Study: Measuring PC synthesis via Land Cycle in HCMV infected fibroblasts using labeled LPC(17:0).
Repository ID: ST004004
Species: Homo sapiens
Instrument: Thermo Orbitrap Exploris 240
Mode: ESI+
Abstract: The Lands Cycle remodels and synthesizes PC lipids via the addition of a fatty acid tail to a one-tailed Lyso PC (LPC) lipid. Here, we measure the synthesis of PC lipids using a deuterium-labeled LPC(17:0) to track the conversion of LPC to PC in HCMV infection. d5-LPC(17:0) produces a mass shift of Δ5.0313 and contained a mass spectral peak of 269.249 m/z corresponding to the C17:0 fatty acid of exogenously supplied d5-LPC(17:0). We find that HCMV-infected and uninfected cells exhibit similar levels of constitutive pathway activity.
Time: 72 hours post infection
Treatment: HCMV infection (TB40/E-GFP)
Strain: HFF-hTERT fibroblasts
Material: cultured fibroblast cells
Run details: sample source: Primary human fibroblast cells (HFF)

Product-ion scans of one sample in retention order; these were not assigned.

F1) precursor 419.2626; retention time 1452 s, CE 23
64.9776 = 100
197.9285 = 98
209.9612 = 92
222.8524 = 91
314.9426 = 89
57.9697 = 88

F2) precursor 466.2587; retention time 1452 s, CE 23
97.0234 = 100
236.2464 = 96
389.0584 = 94
232.1560 = 87
79.9454 = 87
114.9400 = 84
50.0258 = 84

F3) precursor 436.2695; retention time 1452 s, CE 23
231.8960 = 100
185.1536 = 98
306.6945 = 94
180.0656 = 89
103.9529 = 86
284.2872 = 85

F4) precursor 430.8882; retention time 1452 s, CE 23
361.0261 = 100
360.0296 = 57
313.2264 = 50
222.9165 = 47
371.1087 = 45
73.9439 = 43
236.1572 = 42
400.3943 = 42
298.0292 = 41
57.0505 = 41
201.7859 = 39
228.2689 = 39
114.8634 = 38

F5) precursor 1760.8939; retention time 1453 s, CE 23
449.7937 = 100
207.8642 = 86
551.9738 = 84
978.1473 = 83
1188.6736 = 83
742.8961 = 82
194.4581 = 82
170.7716 = 81
242.7387 = 81
302.1740 = 80
772.3748 = 80
620.4489 = 79
358.3289 = 79
583.6064 = 78

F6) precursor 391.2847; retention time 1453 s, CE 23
388.9302 = 100
111.5795 = 97
59.8398 = 91
69.1268 = 90
50.3355 = 89
184.3366 = 85
104.1881 = 84
79.4096 = 83
73.7455 = 82
120.2730 = 82

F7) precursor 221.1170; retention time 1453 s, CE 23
221.1172 = 100
90.9766 = 35
113.0038 = 7
59.0800 = 7
195.8757 = 6

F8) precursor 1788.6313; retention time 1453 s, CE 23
1407.3955 = 100
1140.9158 = 90
1137.9010 = 88
777.4784 = 87
316.2885 = 81
509.4531 = 80
151.1564 = 70

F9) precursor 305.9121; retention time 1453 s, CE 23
97.0071 = 100
71.3688 = 95
129.1266 = 87
208.7390 = 87
92.3093 = 86

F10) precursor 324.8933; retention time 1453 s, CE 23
110.8669 = 100
162.1943 = 90
176.8269 = 86

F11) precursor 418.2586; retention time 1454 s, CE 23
367.1086 = 100
235.9322 = 96
264.2702 = 90
170.1530 = 83

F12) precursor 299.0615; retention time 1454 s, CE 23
299.0619 = 100
264.9301 = 60

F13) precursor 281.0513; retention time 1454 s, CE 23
281.0510 = 100
118.1166 = 59
167.9045 = 54
53.0329 = 51
118.1107 = 49
102.8651 = 48

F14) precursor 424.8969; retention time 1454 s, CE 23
285.9151 = 100
356.8485 = 94

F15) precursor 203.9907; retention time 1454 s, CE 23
203.9906 = 100
202.0890 = 26
91.9947 = 17
146.9506 = 17
202.0519 = 16
194.0255 = 14
141.0107 = 14

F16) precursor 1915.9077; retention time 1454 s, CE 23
202.0889 = 100
398.2621 = 67
771.5049 = 62
1827.3369 = 62
240.8159 = 57
1072.2018 = 56
423.1112 = 54
160.5556 = 53
1314.7938 = 52
260.3139 = 52
223.6542 = 50

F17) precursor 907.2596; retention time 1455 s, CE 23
828.8082 = 100
109.8435 = 87
222.1715 = 79
430.3553 = 78
107.9667 = 77
304.7900 = 76
369.7869 = 75
305.6951 = 68

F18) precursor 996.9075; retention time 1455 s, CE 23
961.7051 = 100
327.7225 = 91
380.1787 = 84
734.5475 = 80

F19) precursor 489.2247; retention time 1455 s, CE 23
489.2252 = 100
72.0676 = 6
110.4168 = 6
145.7964 = 6
337.0061 = 6
53.8726 = 6
119.4547 = 5
55.5840 = 5

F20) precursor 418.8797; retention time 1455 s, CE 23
202.0890 = 100
165.1595 = 53
412.3886 = 50
326.9912 = 47
232.0352 = 45

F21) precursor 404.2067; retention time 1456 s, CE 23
353.9427 = 100
163.6812 = 82
366.5717 = 73
53.4451 = 71
80.9478 = 71
99.5999 = 69
73.3780 = 68
59.7863 = 67

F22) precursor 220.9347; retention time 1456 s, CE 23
90.9766 = 100
85.0283 = 15

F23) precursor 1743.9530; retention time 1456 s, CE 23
347.1378 = 100
174.7685 = 94
169.2804 = 89
631.1667 = 88
287.7024 = 87
763.4434 = 86
563.4681 = 85
168.1792 = 79

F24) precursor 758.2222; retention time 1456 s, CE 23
299.0619 = 100
429.0886 = 62
503.1076 = 61
415.0367 = 37
355.0695 = 37
281.0504 = 36
359.0292 = 34
239.0954 = 21
221.0851 = 15
149.0449 = 14
167.0551 = 10
225.0426 = 10
341.0175 = 10
489.7669 = 6
93.8715 = 5
275.9204 = 5
505.5980 = 5
81.9861 = 5
752.1006 = 5
80.9478 = 4
162.0664 = 4

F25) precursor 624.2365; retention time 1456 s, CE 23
295.1029 = 100
202.0656 = 85
258.2309 = 60
558.5920 = 56

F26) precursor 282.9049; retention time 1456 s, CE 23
202.2474 = 100
199.1850 = 95
99.9448 = 90
114.0058 = 88
84.1071 = 85

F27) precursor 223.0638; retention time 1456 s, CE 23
223.0639 = 100
62.0218 = 14

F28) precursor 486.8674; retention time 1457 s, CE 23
435.4106 = 100
55.7722 = 96
215.0080 = 94
272.7127 = 93
72.3811 = 89
68.6948 = 88
133.7728 = 83

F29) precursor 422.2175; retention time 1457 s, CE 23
76.9219 = 100
109.0355 = 95
144.1644 = 90
394.1139 = 88

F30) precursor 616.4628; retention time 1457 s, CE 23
579.6923 = 100
151.9700 = 92
85.9480 = 86
102.8933 = 82

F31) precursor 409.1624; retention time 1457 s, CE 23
409.1618 = 100
52.0021 = 34
341.0042 = 28
178.1358 = 26

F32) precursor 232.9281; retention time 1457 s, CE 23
208.1607 = 100
205.1225 = 97
91.9353 = 93

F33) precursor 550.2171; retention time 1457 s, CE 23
485.3041 = 100
82.2624 = 90
340.0844 = 87
96.1765 = 85
165.7332 = 79
113.4484 = 78
85.6902 = 74
120.4038 = 69

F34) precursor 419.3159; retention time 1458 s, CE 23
202.0658 = 100
350.8929 = 77
93.9430 = 69
148.0264 = 69
95.1179 = 64
107.0679 = 62

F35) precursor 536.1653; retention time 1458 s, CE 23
299.0613 = 100
415.0369 = 64
503.1069 = 39
281.0509 = 36
147.0788 = 24
73.0531 = 20
190.1858 = 20

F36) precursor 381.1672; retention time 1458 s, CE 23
381.1674 = 100
78.9383 = 6
141.8211 = 6
95.0376 = 6
52.9552 = 5

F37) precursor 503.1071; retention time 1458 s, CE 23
299.0616 = 100
415.0367 = 51
281.0505 = 39
167.0556 = 36
359.0289 = 23
88.0232 = 21
325.0017 = 20
104.1364 = 19
92.9473 = 19
470.2265 = 19
115.9828 = 18

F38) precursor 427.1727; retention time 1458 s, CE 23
427.1733 = 100
202.0890 = 38
75.0900 = 21
295.1705 = 20
68.9018 = 20
215.1457 = 19

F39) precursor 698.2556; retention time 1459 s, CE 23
295.1038 = 100
239.0947 = 92
202.0889 = 77
225.0427 = 73
376.1726 = 51
166.1207 = 50
144.0616 = 50
385.7399 = 49

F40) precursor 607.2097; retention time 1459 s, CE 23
201.7714 = 100
145.9511 = 98
201.9587 = 93
132.9232 = 90
427.4703 = 90
233.9029 = 89
401.2564 = 88

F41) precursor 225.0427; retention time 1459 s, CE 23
225.0431 = 100
202.0657 = 56
108.9790 = 39
177.9759 = 33
210.1535 = 32

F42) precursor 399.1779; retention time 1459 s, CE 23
399.1778 = 100
208.1969 = 3
92.3437 = 3
69.4536 = 3
67.3105 = 2
50.6767 = 2

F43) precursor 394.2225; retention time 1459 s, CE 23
380.4052 = 100
228.9353 = 100
107.8543 = 85
323.1988 = 84
147.0325 = 81
105.1110 = 80

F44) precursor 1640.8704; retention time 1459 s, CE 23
202.0889 = 100
444.9615 = 60
171.9906 = 53
159.8219 = 50

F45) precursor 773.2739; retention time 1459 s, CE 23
202.0887 = 100
97.8706 = 75
466.2976 = 67
652.9053 = 63
414.1218 = 60
111.0226 = 60
168.9497 = 58
146.8815 = 57
126.8494 = 57

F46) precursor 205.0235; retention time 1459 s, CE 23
205.0231 = 100
88.9783 = 11
175.0896 = 10
76.0035 = 9
49.9009 = 9

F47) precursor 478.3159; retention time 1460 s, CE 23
77.9776 = 100
336.6696 = 95
391.8610 = 94
419.8643 = 87

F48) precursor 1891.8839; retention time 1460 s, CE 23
202.0889 = 100
209.6955 = 63
640.4493 = 62
315.0103 = 62
1567.1901 = 58
388.3763 = 57
172.4955 = 57
1366.1926 = 57
248.0127 = 56
155.2167 = 55
164.4333 = 55
314.0091 = 54
1127.1290 = 54
220.9836 = 52
549.6491 = 52
228.8163 = 51
284.3161 = 50
414.8529 = 48
340.2534 = 47
355.9995 = 46

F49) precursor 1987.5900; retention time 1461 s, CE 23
207.3826 = 100
475.0677 = 94
1714.4900 = 92
391.3905 = 80
625.7920 = 78
155.3669 = 78
350.7787 = 77

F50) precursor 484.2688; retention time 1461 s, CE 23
112.9052 = 100
57.9275 = 91
99.0523 = 88
285.3056 = 87
108.9889 = 84

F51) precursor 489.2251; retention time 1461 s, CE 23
247.8899 = 100
118.1587 = 91
424.9564 = 90
221.9762 = 88
413.7378 = 85
60.9736 = 79
